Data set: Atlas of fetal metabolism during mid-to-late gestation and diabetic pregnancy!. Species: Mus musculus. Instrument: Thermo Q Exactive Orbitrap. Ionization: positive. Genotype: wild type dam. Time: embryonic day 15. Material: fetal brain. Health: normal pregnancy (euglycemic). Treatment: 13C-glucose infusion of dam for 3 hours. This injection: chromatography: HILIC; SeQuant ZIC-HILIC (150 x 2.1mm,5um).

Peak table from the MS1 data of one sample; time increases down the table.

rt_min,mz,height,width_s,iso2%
14.31,204.159,4.2e3,124,-
14.31,148.079,3.8e3,25,-
14.37,194.097,4.9e3,165,-
14.37,161.091,4.7e3,60,-
14.37,198.007,4.6e3,74,-
14.37,299.304,4.0e3,28,-
14.37,210.060,3.8e3,22,-
14.37,278.210,3.7e3,28,-
14.43,76.040,4.2e3,25,-
14.49,274.175,5.6e3,64,-
14.49,118.082,5.1e3,252,-
14.49,182.117,3.9e3,43,-
14.55,277.094,8.4e3,249,-
14.55,203.052,8.3e3,262,-
14.55,198.096,4.8e3,60,-
14.55,91.054,4.5e3,46,-
14.55,227.199,4.0e3,28,-
14.60,193.094,6.1e4,276,-
14.60,212.050,1.0e4,46,-
14.60,205.118,4.1e3,35,-
14.72,209.068,3.3e4,255,-
14.72,621.317,6.9e3,21,-
14.72,190.143,6.6e3,234,-
14.72,288.252,4.6e3,141,-
14.72,178.902,4.4e3,14,-
14.78,417.863,9.3e3,25,-
14.78,497.885,9.1e3,21,-
14.78,171.172,4.9e3,42,-
14.84,434.890,2.2e4,25,-
14.84,439.846,7.2e3,18,-
14.84,118.090,4.6e3,25,-
14.90,202.068,1.2e4,283,-
14.90,177.111,4.6e3,109,-
14.90,236.112,4.5e3,78,-
14.90,183.097,3.9e3,18,-
14.90,155.990,3.8e3,14,-
14.96,245.149,4.4e3,46,-
15.02,212.058,4.2e4,81,-
15.02,239.963,9.0e3,276,-
15.08,118.090,4.8e3,21,-
15.08,156.990,4.4e3,21,-
15.08,180.903,4.1e3,18,-
15.13,212.014,3.8e4,46,-
15.13,143.070,5.5e3,28,-
15.19,212.108,1.7e4,185,-
15.19,312.999,4.9e3,155,-
15.19,138.054,4.9e3,129,-
15.25,190.957,5.3e3,43,-
15.25,187.107,5.2e3,252,-
15.25,137.980,4.9e3,71,-
15.25,187.944,4.8e3,141,-
15.31,212.119,1.1e4,102,-
15.31,174.075,5.2e3,60,-
15.31,141.065,4.2e3,25,-
15.31,113.060,4.0e3,49,-
15.37,212.136,1.7e4,35,-
15.37,212.115,1.7e4,70,-
15.37,218.110,4.4e3,50,-
15.43,212.054,1.5e4,32,-
15.43,100.039,5.7e3,103,-
15.43,104.043,4.9e3,53,-
15.43,199.014,4.8e3,113,-
15.43,447.344,4.1e3,49,-
15.49,118.090,4.5e3,32,-
15.49,198.007,4.2e3,18,-
15.55,432.885,7.1e3,255,-
15.55,104.099,5.5e3,60,-
15.55,230.174,4.6e3,25,-
15.55,161.049,3.9e3,21,-
15.55,182.117,3.9e3,53,-
15.61,198.096,4.1e3,18,-
15.61,156.138,4.0e3,25,-
15.67,164.091,7.9e3,334,-
15.67,136.946,5.4e3,214,-
15.67,419.891,5.2e3,49,-
15.67,175.107,4.5e3,85,-
15.67,299.257,4.3e3,21,-
15.72,81.045,4.1e3,56,-
15.78,270.180,6.6e3,259,-
15.84,373.943,1.4e4,214,-
15.84,277.956,1.3e4,199,-
15.84,139.111,6.4e3,310,-
15.84,223.979,6.1e3,178,-
15.84,216.159,5.6e3,269,-
15.84,154.086,5.4e3,97,-
15.84,313.982,5.3e3,53,-
15.84,353.205,4.7e3,106,-
15.84,300.193,4.6e3,78,-
15.90,212.014,3.2e4,28,-
15.90,216.047,1.1e4,202,-
15.90,197.008,1.1e4,272,-
15.90,256.982,8.6e3,269,-
15.90,240.047,8.3e3,245,-
15.90,454.867,6.3e3,248,-
15.90,445.053,5.7e3,105,-
15.90,284.293,4.6e3,153,-
15.96,96.957,1.2e4,316,-
15.96,179.106,4.3e3,31,-
16.02,174.148,4.7e3,21,-
16.07,346.980,3.0e4,200,-
16.07,375.935,2.3e4,214,-
16.07,352.970,7.0e3,196,-
16.07,252.048,6.3e3,220,-
16.07,282.972,5.4e3,132,-
16.07,178.902,5.3e3,146,-
16.07,384.219,5.1e3,143,-
16.13,370.980,1.4e4,235,-
16.13,257.966,9.5e3,192,-
16.13,199.979,6.7e3,189,-
16.13,352.936,5.6e3,137,-
16.13,140.959,4.7e3,28,-
16.13,91.054,4.1e3,59,-
16.19,212.178,4.2e4,31,-
16.19,311.943,8.8e3,193,-
16.25,261.120,3.3e4,320,-
16.25,200.200,5.7e3,180,-
16.25,142.051,5.6e3,211,-
16.25,300.193,5.4e3,21,-
16.25,347.980,5.4e3,143,-
16.25,325.959,5.3e3,140,-
16.25,243.073,5.0e3,28,-
16.25,279.092,4.9e3,66,-
16.25,334.959,4.6e3,46,-
16.25,185.153,4.4e3,52,-
16.25,205.118,4.3e3,63,-
16.25,155.070,3.9e3,42,-
16.31,197.016,7.4e4,227,-
16.31,212.011,4.0e4,56,-
16.31,351.936,3.9e4,203,-
16.31,212.057,2.5e4,35,-
16.31,221.016,1.4e4,285,-
16.31,275.977,8.0e3,248,-
16.31,437.923,7.5e3,238,-
16.31,260.996,6.8e3,171,-
16.31,538.837,6.7e3,132,-
16.31,400.882,6.2e3,189,-
16.31,146.117,5.9e3,300,-
16.31,375.923,5.4e3,70,-
16.31,118.052,5.1e3,28,-
16.31,138.066,5.0e3,83,-
16.31,172.169,5.0e3,70,-
16.31,541.041,4.9e3,133,-
16.31,316.990,4.8e3,87,-
16.31,536.860,4.6e3,74,-
16.31,166.049,4.3e3,38,-
16.36,452.879,1.2e4,203,-
16.36,300.922,1.2e4,199,-
16.36,545.996,8.1e3,192,-
16.36,403.936,8.1e3,200,-
16.36,204.159,5.4e3,83,-
16.36,244.932,4.2e3,49,-
16.36,258.205,3.8e3,35,-
16.43,212.175,4.0e4,52,-
16.43,118.120,6.5e3,197,-
16.43,213.131,4.8e3,56,-
16.43,332.052,4.6e3,28,-
16.48,251.053,4.8e3,197,-
16.48,245.148,4.0e3,28,-
16.54,212.063,4.6e4,28,-
16.54,174.000,1.8e4,217,-
16.54,337.939,7.8e3,153,-
16.54,144.042,7.0e3,231,-
16.54,180.002,6.5e3,167,-
16.54,304.935,6.0e3,259,-
16.54,190.957,4.8e3,56,-
16.54,159.101,4.0e3,45,-
16.54,255.231,3.8e3,28,-
16.60,137.983,4.0e4,313,-
16.60,274.993,3.2e4,207,-
16.60,250.993,3.1e4,210,-
16.60,269.003,1.3e4,189,-
16.60,280.982,9.2e3,269,-
16.60,331.943,6.3e3,119,-
16.60,155.990,6.1e3,125,-
16.60,173.136,5.9e3,286,-
16.60,92.071,5.0e3,79,-
16.60,286.200,5.0e3,235,-
16.60,331.001,4.7e3,105,-
16.60,360.901,4.3e3,83,-
16.60,289.933,4.2e3,45,-
16.66,273.959,5.3e4,213,-
16.66,251.977,2.3e4,220,-
16.66,378.899,1.9e4,199,-
16.66,233.967,1.4e4,207,-
16.66,247.982,9.9e3,175,-
16.66,419.913,6.2e3,147,-
16.66,219.970,5.4e3,35,-
16.66,226.179,5.1e3,59,-
16.66,156.138,5.0e3,86,-
16.66,419.890,4.6e3,86,-
16.66,259.962,4.2e3,66,-
16.72,198.000,3.8e4,242,-
16.72,453.901,8.6e3,182,-
16.72,294.024,8.5e3,192,-
16.72,118.090,4.9e3,42,-
16.72,100.039,4.8e3,76,-
16.72,116.002,4.7e3,90,-
16.72,175.107,4.6e3,90,-
16.72,462.144,4.2e3,56,-
16.77,212.068,9.8e3,139,-
